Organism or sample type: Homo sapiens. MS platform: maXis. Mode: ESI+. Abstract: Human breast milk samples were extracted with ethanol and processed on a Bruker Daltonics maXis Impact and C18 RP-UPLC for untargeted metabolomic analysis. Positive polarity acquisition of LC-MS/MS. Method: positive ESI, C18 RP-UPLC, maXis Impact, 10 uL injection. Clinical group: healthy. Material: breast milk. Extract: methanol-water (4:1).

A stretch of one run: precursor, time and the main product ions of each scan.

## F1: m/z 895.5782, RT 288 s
mass/charge  Relative
226.1196  1.00
183.1486  0.45
211.1430  0.44
244.1649  0.40
136.0758  0.38
473.2400  0.38
410.2393  0.35
245.1289  0.34
169.0986  0.30
584.2999  0.30
318.1464  0.29
198.1267  0.27
340.1630  0.27
566.3315  0.25
120.0814  0.24
268.1655  0.24
217.1347  0.22
584.8034  0.22
115.0858  0.22
367.2329  0.21
480.3189  0.21
436.2549  0.20
776.4642  0.20
453.2423  0.19
889.5439  0.19
339.2012  0.19
261.1232  0.18
465.2201  0.17

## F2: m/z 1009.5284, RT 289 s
mass/charge  Relative
226.1201  1.00
211.1439  0.84
183.1499  0.60
473.2370  0.60
244.1682  0.58
410.2397  0.55
268.1665  0.50
340.1637  0.44
245.1296  0.42
217.1343  0.39
578.3011  0.38
115.0866  0.33
169.0978  0.31
566.3297  0.31
453.2469  0.31
233.1298  0.30
942.4941  0.29
677.3945  0.29
585.3051  0.27
120.0795  0.26
240.1382  0.26
324.2289  0.26
699.3375  0.26
136.0755  0.26
261.1230  0.25
584.8044  0.24
436.2562  0.24
198.1212  0.22

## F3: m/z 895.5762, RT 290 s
mass/charge  Relative
226.1187  1.00
211.1439  0.68
183.1503  0.63
268.1669  0.35
410.2410  0.34
340.1615  0.31
367.2350  0.30
473.2415  0.30
233.1282  0.29
136.0758  0.29
169.0979  0.28
578.3007  0.28
120.0796  0.27
244.1670  0.26
600.2668  0.24
318.1455  0.23
584.3083  0.23
245.1292  0.21
198.1262  0.21
465.2133  0.20
437.2185  0.20
566.3312  0.20
584.8125  0.20
217.1328  0.20
227.1138  0.19
324.2276  0.19
453.2444  0.18
282.1838  0.18

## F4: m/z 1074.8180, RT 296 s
mass/charge  Relative
226.1181  1.00
211.1441  0.49
183.1491  0.48
323.1688  0.28
436.2532  0.27
226.1516  0.27
110.0720  0.24
186.0798  0.19
340.1582  0.19
453.2501  0.17
198.1253  0.17
437.2182  0.17
624.3727  0.16
1059.6217  0.15
115.0883  0.15
566.3342  0.15
598.3083  0.15
448.2329  0.14
185.0921  0.14
946.5302  0.14
268.1659  0.13
227.1210  0.13
212.1457  0.13
474.2668  0.13
309.1522  0.12
217.1339  0.12
184.1571  0.12
242.1491  0.12

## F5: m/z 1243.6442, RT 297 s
mass/charge  Relative
226.1195  1.00
436.2559  0.47
465.2121  0.43
410.2416  0.42
211.1433  0.41
480.3147  0.32
578.2950  0.31
268.1650  0.29
183.1523  0.28
367.2327  0.27
437.2101  0.26
344.2005  0.26
624.3676  0.26
245.1275  0.25
408.2603  0.24
198.1214  0.23
340.1575  0.23
169.1351  0.21
566.3200  0.19
324.2278  0.19
138.0551  0.19
487.2811  0.18
204.0873  0.18
567.3215  0.18
226.1551  0.18
422.2448  0.17
437.2608  0.17
129.1009  0.17

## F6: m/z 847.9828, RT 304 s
mass/charge  Relative
226.1182  1.00
183.1494  0.53
211.1425  0.40
110.0717  0.29
198.1228  0.23
327.1671  0.22
217.1360  0.21
323.1699  0.20
226.1560  0.20
453.2413  0.20
340.1834  0.19
227.1005  0.17
268.1624  0.17
340.1660  0.16
511.2889  0.16
245.1344  0.16
243.1409  0.16
227.1244  0.15
129.1021  0.15
318.1423  0.14
436.2537  0.13
410.2361  0.13
233.1252  0.13
448.2322  0.13
339.2009  0.13
578.3234  0.12
493.2732  0.12
181.1001  0.12

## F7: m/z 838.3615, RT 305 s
mass/charge  Relative
226.1183  1.00
211.1434  0.36
183.1479  0.34
198.1269  0.32
136.0755  0.22
217.1332  0.21
566.3188  0.18
227.1184  0.17
448.2498  0.16
120.0813  0.15
181.0963  0.15
129.1037  0.14
197.1261  0.14
318.1502  0.14
226.1526  0.14
245.1292  0.13
367.2334  0.13
507.2304  0.13
624.3666  0.13
410.2441  0.13
453.2416  0.12
169.1339  0.11
110.0699  0.11
309.1513  0.11
268.1679  0.11
812.4402  0.11
261.1260  0.10
465.2087  0.10

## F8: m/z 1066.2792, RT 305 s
mass/charge  Relative
226.1199  1.00
183.1502  0.56
211.1440  0.51
640.3781  0.31
327.1654  0.29
598.3032  0.28
624.3733  0.28
436.2525  0.27
323.1715  0.27
511.2852  0.27
640.8795  0.25
227.1225  0.25
198.1229  0.25
697.3722  0.23
470.2464  0.21
197.1296  0.19
453.2471  0.19
905.4897  0.18
110.0713  0.17
354.1780  0.16
753.4442  0.16
533.3025  0.16
862.4833  0.16
507.2247  0.15
946.5369  0.15
226.1526  0.15
342.1812  0.14
473.7661  0.14

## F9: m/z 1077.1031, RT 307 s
mass/charge  Relative
226.1185  1.00
183.1488  0.31
211.1435  0.25
436.2556  0.21
198.1252  0.19
453.2448  0.18
470.2427  0.17
227.1246  0.15
217.1360  0.15
598.3070  0.15
110.0708  0.14
323.1707  0.14
257.1227  0.13
862.4859  0.13
212.1435  0.12
245.1256  0.12
511.2847  0.11
268.1608  0.11
115.0847  0.11
641.3776  0.10
464.2134  0.10
420.2354  0.10
129.1021  0.09
205.1137  0.09
325.1871  0.09
226.1603  0.09
136.0779  0.09
396.2229  0.09

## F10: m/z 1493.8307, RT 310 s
mass/charge  Relative
226.1186  1.00
436.2554  0.92
399.2216  0.79
268.1290  0.77
286.1402  0.60
183.1493  0.59
381.2113  0.54
624.3655  0.53
511.2883  0.36
327.1652  0.35
1292.7091  0.33
211.1405  0.32
697.3662  0.27
598.3077  0.26
323.1707  0.26
257.1255  0.24
440.2449  0.23
946.5385  0.23
1293.3654  0.23
408.2617  0.22
1060.6237  0.21
353.2159  0.21
625.3824  0.20
512.2957  0.20
226.1565  0.20
388.1617  0.20
834.4940  0.18
339.2041  0.18

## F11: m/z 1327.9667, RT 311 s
mass/charge  Relative
226.1182  1.00
268.1283  0.70
436.2565  0.67
286.1402  0.58
399.2262  0.44
381.2158  0.44
598.3040  0.35
211.1456  0.34
1059.6272  0.33
511.2825  0.31
624.3696  0.30
183.1484  0.28
323.1706  0.27
946.5317  0.23
697.3683  0.21
169.1330  0.20
1060.5964  0.20
1143.6395  0.19
470.2487  0.19
309.1543  0.19
572.3333  0.17
282.1816  0.17
198.1258  0.16
534.3597  0.15
970.0262  0.15
1130.5912  0.14
339.1966  0.14
371.2260  0.13

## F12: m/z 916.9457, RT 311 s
mass/charge  Relative
226.1194  1.00
183.1495  0.70
211.1459  0.47
354.1775  0.37
323.1719  0.29
624.3737  0.28
640.3792  0.28
245.1302  0.25
198.1234  0.23
436.2510  0.23
507.2249  0.22
226.1530  0.20
325.1877  0.19
227.1226  0.19
511.2889  0.18
169.1327  0.18
327.1634  0.17
598.2983  0.17
339.2010  0.17
697.3689  0.17
101.0715  0.16
268.1284  0.16
212.1421  0.16
640.8838  0.16
197.1268  0.15
217.1333  0.15
110.0704  0.15
753.4333  0.15

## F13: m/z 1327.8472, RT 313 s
mass/charge  Relative
226.1174  1.00
268.1277  0.72
436.2575  0.44
286.1399  0.39
381.2126  0.34
399.2225  0.30
211.1452  0.29
183.1507  0.28
323.1707  0.27
1059.6205  0.26
511.2824  0.23
1143.6440  0.21
1060.5856  0.21
408.2582  0.21
624.3674  0.18
946.5422  0.16
598.3080  0.16
371.2306  0.14
422.2364  0.14
354.1843  0.14
1144.6514  0.13
512.2882  0.12
470.2455  0.12
325.1842  0.12
862.4826  0.12
440.2496  0.12
325.2249  0.12
324.2256  0.12

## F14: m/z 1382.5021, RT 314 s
mass/charge  Relative
1363.7245  1.00
1364.7300  0.93
226.1195  0.75
367.2308  0.61
410.2354  0.60
183.1497  0.55
1284.6870  0.53
566.3341  0.49
578.2963  0.47
453.2403  0.46
318.1484  0.43
1168.5923  0.41
788.4391  0.39
460.2220  0.37
683.3685  0.35
268.1673  0.35
1365.7251  0.34
1167.6184  0.33
136.0756  0.32
211.1438  0.32
473.2426  0.31
682.3680  0.31
567.3331  0.31
465.2126  0.30
737.3763  0.29
889.5521  0.29
962.4904  0.28
340.1657  0.28

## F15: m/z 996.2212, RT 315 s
mass/charge  Relative
226.1174  1.00
183.1499  0.50
211.1416  0.42
624.3653  0.27
286.1391  0.26
436.2590  0.26
323.1705  0.25
354.1781  0.24
169.1336  0.23
327.1631  0.21
268.1315  0.21
453.2433  0.20
198.1233  0.19
339.1989  0.18
261.1220  0.17
280.1650  0.17
598.3009  0.17
381.2151  0.17
507.2232  0.15
729.4026  0.15
399.2263  0.15
550.3274  0.14
212.1437  0.14
533.3043  0.13
115.0858  0.13
228.1382  0.13
226.1566  0.13
309.1583  0.13

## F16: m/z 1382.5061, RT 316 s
mass/charge  Relative
1363.7297  1.00
1364.7131  0.91
268.1640  0.80
226.1206  0.75
1284.6908  0.68
566.3291  0.67
453.2444  0.62
211.1434  0.49
410.2420  0.49
736.3678  0.48
1167.5979  0.48
480.3183  0.48
1285.7042  0.47
1365.7280  0.44
578.2971  0.43
584.8074  0.40
261.1245  0.36
776.4611  0.36
169.0956  0.35
460.2192  0.34
465.2111  0.33
942.4980  0.31
712.4002  0.31
437.2137  0.30
244.1668  0.30
789.4398  0.30
367.2360  0.29
183.1473  0.29

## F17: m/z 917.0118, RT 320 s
mass/charge  Relative
226.1177  1.00
183.1490  0.68
211.1447  0.35
436.2565  0.31
323.1715  0.29
354.1782  0.28
511.2774  0.27
697.3602  0.24
169.1340  0.24
624.3683  0.22
280.1638  0.21
598.3169  0.20
327.1671  0.19
129.1037  0.19
507.2263  0.19
426.2422  0.19
453.2378  0.18
169.0950  0.17
227.1271  0.17
410.2433  0.16
440.2513  0.15
325.1919  0.15
640.3737  0.15
200.1392  0.15
136.0744  0.14
197.1293  0.14
572.3216  0.14
243.1064  0.14

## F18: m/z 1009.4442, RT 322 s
mass/charge  Relative
226.1196  1.00
211.1444  0.59
323.1713  0.51
354.1814  0.30
183.1496  0.29
86.0984  0.25
624.3668  0.24
115.0859  0.22
436.2549  0.21
453.2471  0.19
339.2032  0.19
408.2637  0.18
280.1669  0.18
905.4976  0.17
589.3065  0.17
245.1319  0.17
440.2520  0.17
327.1683  0.16
305.1601  0.16
324.2308  0.16
227.1124  0.15
598.3138  0.15
217.1416  0.15
323.1350  0.15
913.5084  0.15
437.2612  0.14
198.1262  0.14
473.2493  0.14

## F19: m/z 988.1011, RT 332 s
mass/charge  Relative
226.1189  1.00
183.1484  0.41
211.1429  0.38
436.2580  0.31
169.1376  0.26
697.3691  0.23
511.2923  0.22
209.0958  0.21
640.3547  0.19
355.1770  0.17
640.8786  0.15
388.1593  0.15
396.2256  0.15
550.3291  0.14
436.2249  0.14
951.7083  0.14
280.1601  0.14
159.0934  0.13
296.1722  0.13
323.1721  0.13
242.1476  0.13
321.1936  0.12
408.2641  0.12
257.1256  0.12
624.3603  0.12
339.2385  0.11
893.9930  0.11
227.1164  0.11

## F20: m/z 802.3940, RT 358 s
mass/charge  Relative
337.2748  1.00
556.3035  0.58
557.3057  0.30
188.0930  0.16
338.2818  0.15
604.3234  0.14
586.3137  0.14
152.0691  0.11
539.2969  0.09
184.0750  0.09
140.0694  0.08
170.0793  0.08
339.2810  0.07
538.2978  0.06
605.3287  0.06
802.3864  0.06
766.3752  0.06
568.2964  0.06
349.6942  0.05
600.0965  0.04
206.0995  0.04
233.1328  0.04
145.0609  0.04
784.3872  0.04
203.1047  0.04
350.1482  0.04
294.0765  0.04
244.9783  0.04

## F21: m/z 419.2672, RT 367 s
mass/charge  Relative
265.1335  1.00
247.1236  0.52
211.1008  0.16
229.1096  0.15
283.1417  0.15
248.1339  0.09
267.1369  0.05
284.1497  0.03
290.3186  0.03
230.1232  0.03
359.0046  0.03
266.1352  0.03
193.0602  0.03
290.1266  0.03
247.2911  0.02
114.0068  0.02
228.9302  0.02
339.2176  0.02
154.9510  0.02
357.1559  0.02
212.1041  0.02
177.0184  0.02
275.2926  0.02
250.0452  0.02
338.2171  0.02
166.9912  0.02
223.0774  0.02
265.3076  0.02

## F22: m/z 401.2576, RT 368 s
mass/charge  Relative
265.1312  1.00
247.1196  0.69
283.1418  0.23
229.1132  0.21
211.1034  0.19
266.1383  0.19
249.1547  0.15
298.0155  0.07
118.9581  0.06
311.9458  0.06
399.3192  0.06
143.0127  0.06
323.2269  0.05
171.0226  0.05
347.1173  0.05
189.8713  0.05
355.2066  0.04
203.0546  0.04
150.9692  0.04
327.1791  0.04
294.9503  0.04
261.0851  0.04
285.0700  0.04
335.1905  0.04
169.0576  0.04
339.0027  0.04
359.2455  0.04

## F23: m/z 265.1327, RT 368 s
mass/charge  Relative
265.1311  1.00
247.1203  0.62
211.1014  0.34
229.1140  0.22
248.1226  0.07
230.1149  0.07
171.0796  0.07
194.9451  0.06
149.9361  0.05
161.0513  0.05
186.9957  0.05
140.9186  0.04
229.1688  0.04
215.0951  0.04
184.0903  0.04
171.0380  0.04
212.8918  0.04
188.9630  0.04

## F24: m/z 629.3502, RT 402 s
mass/charge  Relative
629.3536  1.00
340.2978  0.10
203.0457  0.09
467.7710  0.08
339.2938  0.07
234.0532  0.07
152.0703  0.06
290.8661  0.06
147.1178  0.06
188.1055  0.06
354.8464  0.06
136.0628  0.06
199.9464  0.06
358.0645  0.06
441.1581  0.06
332.9722  0.05
191.9496  0.05
565.0388  0.05
214.9909  0.05
202.0266  0.05
370.1467  0.05
403.4044  0.05
350.0946  0.05
519.2202  0.05
184.0801  0.05
472.1173  0.05
283.1542  0.05
407.0695  0.05

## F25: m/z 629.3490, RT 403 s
mass/charge  Relative
629.3510  1.00
340.2918  0.08
453.0546  0.06
406.3210  0.06
240.2381  0.05
471.0420  0.05
385.0787  0.05
495.8937  0.05
323.0531  0.05
560.6992  0.05
473.8192  0.05
449.3183  0.04
445.8372  0.04
487.8973  0.04
519.0282  0.04
260.0392  0.04
349.8848  0.04

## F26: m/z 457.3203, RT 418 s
mass/charge  Relative
275.1527  1.00
293.1631  0.42
257.1427  0.20
276.1572  0.11
239.1309  0.10
294.1660  0.06
258.1442  0.05
311.1748  0.04
277.1829  0.04
240.1348  0.01
241.1496  0.01
223.1558  0.01
259.1762  0.01

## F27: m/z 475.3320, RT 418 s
mass/charge  Relative
275.1528  1.00
293.1629  0.62
257.1425  0.21
239.1334  0.13
276.1542  0.12
311.1767  0.06
294.1704  0.04
457.3077  0.03
240.1463  0.03
475.3285  0.03
258.1472  0.02
318.9904  0.02
277.1544  0.02
261.0334  0.01
95.0970  0.01
159.0323  0.01
301.0269  0.01
333.1904  0.01
266.1238  0.01
440.3083  0.01
143.0061  0.01
461.0338  0.01
337.1158  0.01

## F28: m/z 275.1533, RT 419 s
mass/charge  Relative
275.1542  1.00
257.1421  0.30
239.1311  0.26
258.1538  0.04
165.0109  0.04
146.9974  0.04
240.1402  0.04
248.9434  0.03
204.1124  0.02
260.1762  0.02
209.1215  0.02
256.2647  0.02
126.0008  0.02
96.9983  0.02
169.1438  0.02
181.1062  0.02
213.1425  0.02
247.1071  0.02
139.0855  0.02
106.0874  0.02
177.0441  0.02
273.1701  0.02
259.1721  0.02
179.0584  0.02
110.9800  0.02
173.0515  0.02
197.0892  0.02
231.1208  0.02

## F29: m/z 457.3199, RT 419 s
mass/charge  Relative
275.1539  1.00
293.1649  0.56
257.1414  0.26
239.1319  0.16
276.1566  0.15
277.1826  0.11
294.1688  0.08
311.1826  0.03
278.1865  0.03
258.1468  0.02
240.1383  0.02
145.0108  0.02
293.0969  0.01
163.0312  0.01
383.2352  0.01
279.0131  0.01
119.0863  0.01
283.2661  0.01
285.0319  0.01
105.0329  0.01
307.2456  0.01
133.0268  0.01
291.1342  0.01

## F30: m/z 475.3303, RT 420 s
mass/charge  Relative
275.1527  1.00
293.1615  0.34
257.1399  0.25
239.1258  0.08
276.1561  0.08
258.1447  0.06
277.1572  0.06
294.1666  0.06
311.1737  0.05
475.3326  0.03
192.0477  0.03
177.0251  0.02
271.0916  0.02
148.1108  0.02
177.0451  0.02
275.2744  0.02
287.1490  0.02
428.3278  0.02
325.8786  0.02
202.0265  0.02
259.8294  0.02
295.1758  0.02
431.0671  0.02
191.0084  0.02
213.0034  0.02
296.1664  0.02
160.9899  0.02
262.9632  0.02
